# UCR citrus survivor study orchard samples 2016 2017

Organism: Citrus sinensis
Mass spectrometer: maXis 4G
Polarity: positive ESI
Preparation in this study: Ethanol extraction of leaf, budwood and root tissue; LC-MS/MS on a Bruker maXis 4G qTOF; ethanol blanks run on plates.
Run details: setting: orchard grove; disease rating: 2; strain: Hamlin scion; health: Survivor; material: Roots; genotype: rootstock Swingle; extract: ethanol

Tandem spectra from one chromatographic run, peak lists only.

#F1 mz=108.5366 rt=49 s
#1 77.997: 720
#2 87.003: 999
#3 105.015: 581

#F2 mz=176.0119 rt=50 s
#1 84.961: 658
#2 101.031: 268
#3 106.023: 414
#4 130.970: 877
#5 133.977: 999
#6 134.944: 706
#7 150.011: 317
#8 153.014: 512
#9 158.006: 512
#10 170.967: 512
#11 173.987: 779
#12 176.010: 463

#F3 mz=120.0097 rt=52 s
#1 96.991: 145
#2 102.967: 59
#3 106.036: 34
#4 120.009: 999

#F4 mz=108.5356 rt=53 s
#1 87.003: 220
#2 88.489: 86
#3 89.499: 56
#4 96.010: 410
#5 97.504: 71
#6 98.512: 999

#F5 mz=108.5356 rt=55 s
#1 87.006: 999
#2 93.131: 423
#3 95.011: 235
#4 105.019: 341

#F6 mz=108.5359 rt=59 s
#1 86.989: 351
#2 87.003: 999
#3 95.008: 426
#4 95.027: 592
#5 96.009: 592
#6 98.012: 370

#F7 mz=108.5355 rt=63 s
#1 87.038: 86
#2 88.692: 77
#3 89.505: 61
#4 96.010: 80
#5 96.530: 91
#6 97.514: 83
#7 98.511: 999

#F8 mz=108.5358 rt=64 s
#1 95.032: 91
#2 97.793: 41
#3 98.512: 999
#4 98.752: 54
#5 100.018: 63
#6 104.017: 66

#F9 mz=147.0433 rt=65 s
#1 84.961: 165
#2 102.969: 62
#3 118.944: 80
#4 119.048: 173
#5 125.000: 57
#6 128.023: 100
#7 128.082: 70
#8 130.083: 54
#9 147.041: 999

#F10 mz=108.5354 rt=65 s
#1 87.003: 999
#2 96.008: 741
#3 99.014: 483
#4 105.013: 516
#5 106.996: 387

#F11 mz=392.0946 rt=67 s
#1 144.054: 358
#2 170.031: 419
#3 190.079: 333
#4 203.055: 999
#5 215.023: 542
#6 216.919: 333
#7 238.107: 333
#8 248.856: 407
#9 257.038: 432
#10 286.964: 407
#11 315.915: 370
#12 353.048: 481
#13 371.022: 407
#14 375.082: 444

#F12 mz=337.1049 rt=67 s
#1 86.095: 57
#2 91.052: 64
#3 197.059: 57
#4 212.947: 55
#5 230.932: 53
#6 269.918: 55
#7 272.082: 57
#8 279.017: 55
#9 288.048: 73
#10 294.922: 69
#11 319.918: 57
#12 332.862: 53
#13 333.021: 87
#14 337.102: 999

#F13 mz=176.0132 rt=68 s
#1 125.001: 335
#2 133.945: 74
#3 134.940: 208
#4 139.967: 214
#5 148.022: 121
#6 150.007: 127
#7 150.110: 154
#8 156.962: 999
#9 157.013: 127
#10 158.003: 288
#11 158.094: 174
#12 176.014: 248

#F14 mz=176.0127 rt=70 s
#1 124.999: 115
#2 136.943: 134
#3 150.017: 143
#4 153.128: 143
#5 156.960: 327
#6 156.987: 115
#7 158.004: 746
#8 158.059: 124
#9 159.002: 286
#10 159.076: 138
#11 159.966: 239
#12 162.006: 124
#13 166.956: 134
#14 176.014: 999

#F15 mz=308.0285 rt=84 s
#1 84.028: 128
#2 119.050: 182
#3 216.069: 146
#4 218.084: 233
#5 219.085: 190
#6 232.093: 237
#7 235.004: 146
#8 236.960: 131
#9 246.112: 729
#10 247.117: 146
#11 258.035: 219
#12 266.257: 160
#13 306.135: 999
#14 308.028: 139

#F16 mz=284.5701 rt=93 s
#1 112.969: 74
#2 147.043: 83
#3 163.038: 999
#4 174.033: 69
#5 188.991: 72
#6 212.037: 114
#7 221.038: 69
#8 239.026: 91
#9 244.932: 69
#10 250.890: 79
#11 252.950: 67
#12 255.050: 67
#13 262.942: 100
#14 273.056: 165

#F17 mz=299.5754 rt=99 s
#1 85.028: 75
#2 127.039: 76
#3 137.058: 60
#4 178.023: 62
#5 193.049: 561
#6 215.037: 129
#7 237.034: 72
#8 238.037: 67
#9 254.027: 67
#10 270.051: 72
#11 279.064: 999
#12 280.061: 117
#13 288.071: 73
#14 297.061: 75

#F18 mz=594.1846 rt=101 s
#1 147.043: 114
#2 175.040: 174
#3 177.056: 95
#4 207.064: 999
#5 208.070: 105
#6 223.059: 66
#7 263.046: 60
#8 337.103: 187
#9 351.105: 56
#10 369.115: 235
#11 483.086: 89
#12 490.907: 63
#13 591.254: 56
#14 591.296: 54

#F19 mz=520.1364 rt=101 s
#1 129.053: 144
#2 177.055: 189
#3 193.049: 999
#4 194.055: 150
#5 209.041: 343
#6 259.100: 127
#7 291.034: 196
#8 331.093: 248
#9 350.921: 124
#10 355.097: 584
#11 356.106: 150
#12 507.503: 281
#13 517.202: 131
#14 520.141: 137

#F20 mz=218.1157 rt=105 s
#1 105.031: 38
#2 157.036: 51
#3 158.080: 36
#4 163.018: 47
#5 172.093: 277
#6 173.091: 93
#7 174.092: 341
#8 175.097: 57
#9 176.091: 49
#10 182.055: 47
#11 200.095: 62
#12 200.114: 93
#13 214.931: 36
#14 218.115: 999

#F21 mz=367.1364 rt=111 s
#1 121.104: 177
#2 127.000: 389
#3 145.030: 257
#4 177.056: 182
#5 187.113: 272
#6 205.116: 484
#7 206.079: 464
#8 207.064: 242
#9 234.065: 177
#10 259.100: 207
#11 263.123: 555
#12 305.146: 267
#13 365.137: 177
#14 367.140: 999

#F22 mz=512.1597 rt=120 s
#1 135.081: 110
#2 175.032: 157
#3 183.115: 137
#4 193.065: 116
#5 229.086: 999
#6 230.091: 322
#7 244.094: 106
#8 277.012: 161
#9 297.078: 110
#10 312.086: 127
#11 341.219: 150
#12 391.137: 540
#13 438.138: 127
#14 512.158: 253

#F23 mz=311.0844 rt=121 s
#1 85.030: 137
#2 178.026: 123
#3 183.064: 196
#4 193.048: 999
#5 194.055: 96
#6 201.005: 131
#7 219.020: 198
#8 270.058: 159
#9 282.072: 198
#10 288.068: 932
#11 289.072: 102
#12 291.038: 180
#13 291.068: 133
#14 297.079: 100

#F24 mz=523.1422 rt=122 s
#1 85.029: 144
#2 105.033: 141
#3 141.043: 129
#4 145.051: 221
#5 147.042: 104
#6 183.065: 144
#7 184.063: 99
#8 207.065: 129
#9 237.029: 129
#10 239.090: 208
#11 293.146: 102
#12 397.092: 119
#13 507.497: 144
#14 523.147: 999

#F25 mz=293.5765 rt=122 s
#1 110.972: 145
#2 150.020: 160
#3 183.065: 375
#4 207.061: 232
#5 219.010: 197
#6 221.019: 151
#7 237.025: 177
#8 239.023: 148
#9 257.036: 206
#10 272.078: 197
#11 273.068: 171
#12 282.065: 999
#13 291.054: 168
#14 291.072: 261

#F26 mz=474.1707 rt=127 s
#1 126.022: 170
#2 127.033: 405
#3 175.040: 118
#4 185.098: 999
#5 186.103: 329
#6 187.101: 112
#7 190.026: 52
#8 203.072: 267
#9 223.058: 160
#10 230.093: 129
#11 430.124: 54
#12 430.178: 744
#13 431.186: 268
#14 474.169: 882

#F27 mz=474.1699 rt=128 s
#1 126.024: 75
#2 127.032: 178
#3 185.098: 667
#4 186.104: 161
#5 203.069: 213
#6 230.097: 53
#7 430.179: 999
#8 431.183: 230
#9 432.181: 41
#10 474.169: 881

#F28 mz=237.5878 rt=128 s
#1 127.031: 259
#2 128.036: 57
#3 175.038: 242
#4 186.107: 340
#5 187.037: 96
#6 188.103: 61
#7 203.070: 999
#8 204.073: 149
#9 230.095: 526
#10 231.095: 60

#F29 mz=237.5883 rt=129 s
#1 127.032: 280
#2 131.049: 51
#3 175.037: 333
#4 186.105: 226
#5 187.037: 166
#6 203.071: 999
#7 204.072: 118
#8 205.082: 41
#9 230.094: 426

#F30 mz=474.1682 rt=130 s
#1 97.032: 202
#2 123.113: 197
#3 126.025: 223
#4 127.036: 390
#5 159.113: 197
#6 177.053: 276
#7 185.105: 386
#8 186.100: 263
#9 189.127: 311
#10 207.136: 548
#11 225.149: 999
#12 430.175: 434
#13 431.182: 215
#14 474.170: 946

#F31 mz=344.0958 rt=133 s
#1 85.026: 108
#2 99.041: 70
#3 134.059: 999
#4 135.063: 110
#5 137.058: 93
#6 167.075: 83
#7 207.062: 108
#8 237.025: 70
#9 240.922: 73
#10 256.077: 80
#11 267.023: 70
#12 288.039: 70
#13 302.130: 103
#14 311.090: 73

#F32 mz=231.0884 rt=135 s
#1 79.043: 210
#2 97.989: 184
#3 127.043: 210
#4 162.056: 224
#5 175.040: 624
#6 176.056: 256
#7 191.938: 177
#8 194.051: 283
#9 198.108: 191
#10 208.063: 177
#11 213.094: 164
#12 214.061: 256
#13 229.084: 309
#14 231.091: 999

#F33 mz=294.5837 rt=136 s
#1 97.026: 402
#2 127.040: 324
#3 216.046: 700
#4 221.046: 649
#5 229.001: 344
#6 247.093: 311
#7 252.069: 285
#8 264.061: 389
#9 273.062: 999
#10 275.042: 292
#11 275.084: 266
#12 276.056: 272
#13 282.068: 435
#14 287.046: 551

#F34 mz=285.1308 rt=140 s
#1 158.070: 38
#2 161.013: 41
#3 167.148: 54
#4 177.007: 67
#5 180.190: 48
#6 181.047: 105
#7 187.111: 39
#8 191.026: 39
#9 246.999: 42
#10 252.055: 80
#11 259.031: 51
#12 261.064: 127
#13 262.933: 90
#14 285.131: 999

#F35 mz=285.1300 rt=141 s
#1 97.026: 59
#2 109.029: 64
#3 125.062: 80
#4 125.097: 59
#5 149.093: 59
#6 196.976: 68
#7 197.041: 61
#8 229.036: 73
#9 243.902: 78
#10 261.046: 61
#11 269.061: 61
#12 270.041: 68
#13 279.051: 106
#14 285.130: 999

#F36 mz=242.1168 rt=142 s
#1 113.074: 467
#2 129.074: 428
#3 131.050: 415
#4 159.043: 506
#5 159.118: 428
#6 190.025: 402
#7 206.027: 376
#8 224.038: 428
#9 224.102: 999
#10 228.917: 441
#11 229.085: 960
#12 233.073: 545
#13 239.937: 389
#14 242.120: 558

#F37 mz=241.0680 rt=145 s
#1 103.029: 66
#2 137.908: 82
#3 149.004: 68
#4 159.042: 50
#5 159.063: 68
#6 171.035: 62
#7 173.056: 52
#8 181.050: 140
#9 188.035: 54
#10 216.982: 72
#11 219.998: 66
#12 221.034: 80
#13 232.062: 84
#14 241.065: 999

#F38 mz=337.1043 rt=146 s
#1 98.976: 78
#2 161.049: 85
#3 167.017: 73
#4 207.067: 107
#5 248.040: 83
#6 252.075: 78
#7 271.155: 71
#8 294.188: 73
#9 297.071: 73
#10 303.053: 76
#11 312.902: 140
#12 312.987: 71
#13 335.116: 80
#14 337.105: 999

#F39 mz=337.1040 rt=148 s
#1 128.986: 71
#2 135.115: 48
#3 175.032: 58
#4 177.007: 52
#5 188.110: 42
#6 214.911: 54
#7 231.019: 62
#8 291.077: 71
#9 294.918: 90
#10 306.889: 100
#11 312.378: 67
#12 312.927: 114
#13 316.060: 77
#14 337.104: 999

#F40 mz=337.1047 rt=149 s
#1 238.965: 111
#2 239.936: 65
#3 251.730: 116
#4 257.015: 70
#5 287.044: 72
#6 289.094: 91
#7 294.900: 67
#8 303.063: 99
#9 305.094: 91
#10 312.128: 77
#11 314.917: 118
#12 315.090: 118
#13 333.925: 75
#14 337.102: 999

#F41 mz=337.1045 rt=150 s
#1 141.031: 38
#2 158.059: 40
#3 171.066: 40
#4 177.055: 101
#5 192.181: 40
#6 201.057: 67
#7 250.069: 44
#8 281.117: 48
#9 290.897: 51
#10 294.917: 107
#11 322.099: 73
#12 333.042: 41
#13 335.073: 44
#14 337.104: 999

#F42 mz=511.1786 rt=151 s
#1 121.025: 52
#2 188.071: 61
#3 212.067: 71
#4 242.117: 317
#5 243.119: 69
#6 260.127: 115
#7 281.081: 44
#8 385.154: 48
#9 425.140: 738
#10 426.147: 132
#11 427.156: 53
#12 508.182: 261
#13 509.186: 146
#14 511.176: 999

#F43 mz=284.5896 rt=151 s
#1 121.027: 377
#2 152.984: 134
#3 161.015: 120
#4 179.014: 193
#5 193.032: 123
#6 205.084: 514
#7 212.040: 114
#8 221.033: 242
#9 221.057: 999
#10 223.096: 324
#11 230.057: 123
#12 237.029: 254
#13 264.074: 190
#14 274.084: 158

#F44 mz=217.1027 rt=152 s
#1 116.045: 59
#2 121.063: 559
#3 122.068: 79
#4 123.069: 43
#5 134.060: 999
#6 145.104: 46
#7 170.039: 76
#8 187.956: 53
#9 195.052: 54
#10 201.177: 53
#11 217.102: 89

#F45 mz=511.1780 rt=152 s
#1 189.078: 79
#2 223.097: 152
#3 242.116: 394
#4 260.119: 122
#5 374.828: 83
#6 385.136: 86
#7 387.148: 90
#8 412.124: 81
#9 425.142: 911
#10 426.146: 105
#11 427.155: 143
#12 508.179: 225
#13 509.184: 133
#14 511.183: 999

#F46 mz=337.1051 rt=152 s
#1 158.060: 129
#2 159.062: 54
#3 171.131: 42
#4 175.036: 54
#5 183.067: 47
#6 184.115: 55
#7 226.125: 69
#8 230.120: 49
#9 290.905: 55
#10 312.931: 44
#11 317.938: 58
#12 319.072: 45
#13 325.088: 49
#14 337.104: 999

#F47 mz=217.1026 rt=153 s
#1 112.992: 46
#2 121.065: 999
#3 122.067: 61
#4 132.042: 46
#5 134.060: 738
#6 152.032: 47
#7 152.072: 65
#8 158.077: 49
#9 184.233: 47
#10 193.051: 68
#11 195.052: 73
#12 207.066: 42
#13 217.103: 390

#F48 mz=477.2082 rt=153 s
#1 85.028: 49
#2 115.036: 96
#3 145.050: 56
#4 165.101: 250
#5 183.113: 999
#6 189.044: 44
#7 227.163: 77
#8 345.164: 197
#9 477.205: 161

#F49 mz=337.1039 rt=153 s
#1 147.119: 52
#2 166.054: 52
#3 169.075: 49
#4 183.066: 46
#5 195.069: 55
#6 232.133: 58
#7 246.104: 54
#8 279.040: 58
#9 287.129: 50
#10 294.911: 66
#11 307.881: 58
#12 312.928: 69
#13 316.054: 68
#14 337.106: 999

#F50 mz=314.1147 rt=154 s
#1 149.062: 999
#2 171.097: 142
#3 176.059: 166
#4 183.064: 436
#5 194.061: 161
#6 195.070: 194
#7 227.072: 147
#8 229.081: 156
#9 230.067: 147
#10 266.917: 170
#11 273.949: 180
#12 277.151: 166
#13 281.072: 161
#14 306.121: 147

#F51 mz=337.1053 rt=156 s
#1 97.028: 58
#2 157.047: 64
#3 173.071: 75
#4 189.030: 70
#5 234.111: 74
#6 254.891: 85
#7 281.097: 64
#8 294.102: 79
#9 308.902: 108
#10 312.932: 103
#11 315.010: 64
#12 318.111: 68
#13 335.135: 72
#14 337.101: 999

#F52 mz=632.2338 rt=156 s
#1 219.089: 41
#2 264.122: 999
#3 265.125: 183
#4 632.233: 327

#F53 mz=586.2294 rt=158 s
#1 174.091: 46
#2 175.038: 193
#3 200.107: 75
#4 207.063: 238
#5 208.068: 69
#6 218.117: 295
#7 219.120: 53
#8 336.139: 41
#9 380.169: 888
#10 381.175: 189
#11 382.171: 36
#12 586.229: 999

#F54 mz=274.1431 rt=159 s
#1 144.082: 270
#2 172.074: 285
#3 189.136: 175
#4 202.084: 335
#5 203.088: 225
#6 217.088: 160
#7 219.097: 145
#8 229.082: 490
#9 233.079: 170
#10 234.948: 150
#11 255.267: 175
#12 256.137: 999
#13 257.964: 195
#14 274.139: 709

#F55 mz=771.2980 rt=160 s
#1 121.065: 258
#2 122.063: 82
#3 138.098: 66
#4 165.089: 77
#5 207.069: 100
#6 224.106: 723
#7 225.105: 85
#8 234.110: 249
#9 494.164: 121
#10 512.161: 126
#11 512.190: 108
#12 530.185: 344
#13 769.303: 92
#14 771.293: 999

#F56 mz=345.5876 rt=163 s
#1 105.032: 999
#2 171.005: 175
#3 175.080: 255
#4 177.090: 271
#5 200.049: 197
#6 201.062: 276
#7 224.107: 749
#8 237.027: 223
#9 261.027: 319
#10 279.039: 197
#11 283.020: 223
#12 286.995: 186
#13 300.086: 175
#14 333.093: 399

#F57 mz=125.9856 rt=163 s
#1 84.960: 999
#2 102.971: 225
#3 122.973: 65

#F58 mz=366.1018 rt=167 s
#1 119.047: 65
#2 147.044: 121
#3 153.017: 93
#4 175.038: 311
#5 177.056: 50
#6 207.065: 999
#7 303.084: 146
#8 325.072: 129
#9 334.081: 172
#10 343.086: 327
#11 344.082: 44
#12 351.106: 169

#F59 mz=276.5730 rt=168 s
#1 124.990: 158
#2 143.001: 152
#3 147.043: 185
#4 161.013: 121
#5 175.037: 568
#6 179.021: 177
#7 185.011: 170
#8 203.023: 474
#9 207.065: 999
#10 221.032: 169
#11 222.047: 292
#12 256.060: 602
#13 263.043: 142
#14 265.064: 378

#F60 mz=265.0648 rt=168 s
#1 119.046: 309
#2 143.000: 265
#3 147.043: 281
#4 150.038: 209
#5 161.015: 281
#6 175.039: 947
#7 176.045: 229
#8 185.011: 269
#9 203.022: 999
#10 207.066: 935
#11 208.068: 453
#12 221.034: 521
#13 222.047: 389
#14 256.060: 514

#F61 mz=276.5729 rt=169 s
#1 119.048: 118
#2 143.002: 216
#3 147.045: 146
#4 161.012: 166
#5 175.039: 240
#6 185.014: 146
#7 203.023: 212
#8 207.064: 999
#9 208.071: 125
#10 221.032: 153
#11 222.047: 208
#12 234.952: 111
#13 256.058: 336
#14 265.065: 144

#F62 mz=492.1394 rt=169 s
#1 147.044: 70
#2 175.039: 265
#3 207.064: 999
#4 208.069: 166
#5 247.098: 43
#6 349.087: 45
#7 351.108: 87
#8 369.114: 217
#9 370.119: 40
#10 409.108: 583
#11 410.115: 83

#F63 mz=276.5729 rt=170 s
#1 146.061: 139
#2 170.996: 127
#3 175.038: 170
#4 185.013: 212
#5 207.066: 332
#6 213.047: 139
#7 221.030: 185
#8 222.048: 220
#9 234.952: 999
#10 251.045: 228
#11 252.960: 409
#12 256.060: 251
#13 265.069: 193
#14 268.035: 166

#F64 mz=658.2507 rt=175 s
#1 203.066: 58
#2 207.066: 96
#3 208.058: 42
#4 218.058: 48
#5 218.083: 263
#6 272.128: 125
#7 290.136: 855
#8 291.137: 118
#9 292.154: 52
#10 337.099: 55
#11 356.158: 49
#12 463.281: 48
#13 587.517: 64
#14 658.250: 999

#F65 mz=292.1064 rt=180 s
#1 153.029: 96
#2 157.080: 100
#3 182.994: 127
#4 185.907: 135
#5 191.019: 127
#6 221.047: 115
#7 221.185: 135
#8 231.064: 115
#9 251.074: 246
#10 256.079: 127
#11 280.091: 284
#12 281.933: 108
#13 286.889: 100
#14 292.107: 999

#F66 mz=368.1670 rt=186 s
#1 119.052: 196
#2 121.101: 256
#3 195.119: 161
#4 207.065: 537
#5 208.068: 181
#6 226.061: 166
#7 285.110: 166
#8 288.032: 176
#9 315.097: 221
#10 350.154: 733
#11 350.659: 311
#12 359.163: 879
#13 359.664: 402
#14 368.167: 999

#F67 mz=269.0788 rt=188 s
#1 84.957: 121
#2 97.028: 125
#3 120.076: 101
#4 152.953: 109
#5 152.982: 125
#6 175.035: 152
#7 179.027: 109
#8 188.981: 113
#9 199.133: 98
#10 203.041: 101
#11 213.097: 125
#12 219.069: 101
#13 246.071: 133
#14 269.078: 999

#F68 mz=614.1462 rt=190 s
#1 175.038: 302
#2 177.031: 664
#3 189.056: 279
#4 207.065: 999
#5 231.042: 206
#6 247.041: 292
#7 249.034: 578
#8 273.058: 913
#9 274.048: 202
#10 289.051: 216
#11 451.103: 199
#12 521.101: 275
#13 580.134: 282
#14 614.143: 405

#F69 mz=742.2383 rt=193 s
#1 165.089: 377
#2 189.090: 255
#3 207.062: 240
#4 207.103: 260
#5 225.111: 392
#6 229.086: 269
#7 369.155: 240
#8 375.154: 299
#9 495.185: 553
#10 513.196: 255
#11 531.209: 999
#12 679.247: 338
#13 701.219: 632
#14 740.209: 264

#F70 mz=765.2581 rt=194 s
#1 165.050: 182
#2 207.065: 149
#3 403.195: 147
#4 409.205: 212
#5 421.215: 133
#6 439.213: 135
#7 440.218: 186
#8 483.197: 186
#9 501.215: 156
#10 701.209: 999
#11 702.223: 491
#12 703.219: 168
#13 719.229: 189
#14 762.290: 137

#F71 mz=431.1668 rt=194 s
#1 175.040: 68
#2 179.060: 44
#3 183.065: 53
#4 183.112: 999
#5 184.116: 115
#6 205.045: 46
#7 207.064: 58
#8 232.097: 46
#9 345.087: 68
#10 346.834: 44
#11 387.074: 51
#12 387.109: 46
#13 409.156: 49
#14 414.165: 44

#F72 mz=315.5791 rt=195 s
#1 119.048: 150
#2 137.060: 325
#3 149.059: 999
#4 150.059: 154
#5 165.054: 881
#6 207.071: 394
#7 208.071: 191
#8 237.040: 280
#9 255.051: 162
#10 275.065: 175
#11 287.069: 203
#12 295.061: 341
#13 299.030: 158
#14 304.068: 638

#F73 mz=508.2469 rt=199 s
#1 121.031: 168
#2 164.082: 126
#3 207.061: 137
#4 231.108: 147
#5 236.119: 137
#6 237.169: 123
#7 243.096: 144
#8 281.078: 189
#9 289.061: 168
#10 319.056: 179
#11 383.161: 126
#12 443.243: 147
#13 451.717: 161
#14 508.253: 999

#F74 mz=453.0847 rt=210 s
#1 157.103: 105
#2 175.039: 250
#3 187.037: 108
#4 203.071: 999
#5 213.085: 100
#6 245.086: 279
#7 246.081: 117
#8 265.084: 165
#9 273.061: 171
#10 279.036: 105
#11 288.088: 450
#12 289.089: 148
#13 383.006: 97
#14 433.861: 114

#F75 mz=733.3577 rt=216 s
#1 169.134: 150
#2 340.656: 162
#3 354.653: 603
#4 355.155: 245
#5 376.668: 746
#6 377.170: 437
#7 664.346: 451
#8 692.338: 861
#9 693.341: 370
#10 708.365: 353
#11 714.384: 982
#12 715.380: 470
#13 716.384: 161
#14 733.353: 999

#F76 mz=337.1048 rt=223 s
#1 97.028: 105
#2 107.053: 142
#3 111.009: 117
#4 124.025: 102
#5 158.997: 102
#6 219.098: 92
#7 232.995: 92
#8 264.111: 96
#9 276.115: 126
#10 285.112: 99
#11 291.036: 130
#12 312.913: 207
#13 335.181: 170
#14 337.104: 999

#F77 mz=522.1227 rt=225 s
#1 256.129: 51
#2 274.072: 999
#3 275.074: 172
#4 522.121: 404

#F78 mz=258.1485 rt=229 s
#1 174.055: 149
#2 183.067: 203
#3 184.072: 305
#4 189.052: 56
#5 210.089: 101
#6 215.056: 54
#7 226.122: 999
#8 227.071: 65
#9 227.128: 74
#10 229.049: 125
#11 234.942: 66
#12 243.057: 91
#13 252.950: 54
#14 258.150: 487

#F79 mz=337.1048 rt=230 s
#1 145.097: 78
#2 157.017: 66
#3 177.041: 66
#4 244.990: 72
#5 260.129: 78
#6 272.031: 66
#7 272.125: 84
#8 275.073: 75
#9 296.843: 108
#10 318.995: 81
#11 326.077: 108
#12 329.107: 69
#13 335.138: 84
#14 337.101: 999

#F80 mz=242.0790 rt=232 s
#1 159.042: 256
#2 160.051: 225
#3 187.032: 434
#4 189.054: 449
#5 190.053: 240
#6 199.039: 279
#7 199.076: 209
#8 201.054: 643
#9 203.072: 999
#10 212.043: 271
#11 213.051: 294
#12 215.032: 201
#13 229.074: 248
#14 232.077: 217

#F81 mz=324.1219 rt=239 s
#1 180.987: 60
#2 228.078: 62
#3 239.070: 83
#4 263.088: 53
#5 270.073: 82
#6 271.100: 54
#7 281.072: 120
#8 282.079: 82
#9 285.115: 53
#10 294.076: 82
#11 297.084: 65
#12 301.101: 123
#13 322.114: 78
#14 324.124: 999

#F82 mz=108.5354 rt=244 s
#1 96.011: 71
#2 97.009: 65
#3 97.512: 68
#4 98.510: 999
#5 106.542: 102

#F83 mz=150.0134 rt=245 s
#1 96.987: 82
#2 99.003: 100
#3 105.038: 58
#4 119.013: 168
#5 124.025: 62
#6 128.023: 65
#7 132.003: 213
#8 135.070: 69
#9 146.029: 86
#10 150.015: 999

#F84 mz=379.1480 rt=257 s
#1 98.974: 86
#2 143.087: 74
#3 158.997: 176
#4 177.008: 379
#5 290.110: 91
#6 299.116: 95
#7 303.130: 87
#8 307.120: 335
#9 316.126: 482
#10 325.134: 200
#11 329.116: 73
#12 338.121: 122
#13 347.127: 999
#14 356.130: 96

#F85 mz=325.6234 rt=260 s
#1 160.018: 467
#2 209.086: 480
#3 238.084: 843
#4 239.070: 805
#5 242.060: 519
#6 255.063: 714
#7 268.056: 739
#8 271.097: 999
#9 280.947: 480
#10 282.096: 571
#11 284.093: 739
#12 286.121: 493
#13 291.093: 934
#14 297.112: 766

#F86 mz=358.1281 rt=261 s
#1 139.080: 99
#2 215.052: 155
#3 237.143: 106
#4 243.053: 169
#5 244.873: 117
#6 286.072: 964
#7 287.073: 180
#8 288.062: 198
#9 293.899: 117
#10 294.129: 113
#11 307.128: 134
#12 321.237: 117
#13 328.802: 131
#14 358.125: 999

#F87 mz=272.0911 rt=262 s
#1 122.060: 142
#2 149.055: 100
#3 168.048: 78
#4 172.075: 87
#5 188.067: 342
#6 193.965: 73
#7 203.089: 155
#8 208.080: 109
#9 222.079: 78
#10 229.084: 91
#11 239.099: 82
#12 257.068: 661
#13 258.073: 89
#14 272.088: 999

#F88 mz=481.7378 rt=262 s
#1 240.042: 38
#2 251.063: 42
#3 287.106: 37
#4 352.863: 39
#5 412.202: 67
#6 424.214: 61
#7 429.220: 42
#8 453.259: 55
#9 466.728: 63
#10 467.724: 55
#11 472.729: 77
#12 473.221: 43
#13 473.746: 73
#14 481.735: 999

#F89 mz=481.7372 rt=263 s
#1 271.075: 22
#2 296.120: 20
#3 302.099: 20
#4 326.396: 24
#5 367.685: 24
#6 411.702: 20
#7 434.043: 19
#8 466.733: 69
#9 467.234: 28
#10 467.744: 61
#11 472.728: 84
#12 473.232: 67
#13 475.246: 28
#14 481.737: 999

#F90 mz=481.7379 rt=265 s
#1 251.107: 32
#2 288.157: 40
#3 310.366: 33
#4 319.164: 40
#5 347.166: 33
#6 348.141: 32
#7 381.686: 38
#8 385.169: 32
#9 394.439: 41
#10 425.173: 35
#11 466.736: 64
#12 472.736: 73
#13 473.233: 95
#14 481.737: 999

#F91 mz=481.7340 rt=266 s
#1 175.071: 103
#2 215.861: 131
#3 240.154: 163
#4 256.881: 124
#5 305.966: 99
#6 310.904: 138
#7 362.848: 131
#8 427.838: 110
#9 432.216: 106
#10 463.735: 103
#11 472.723: 120
#12 473.190: 103
#13 473.228: 113
#14 481.735: 999
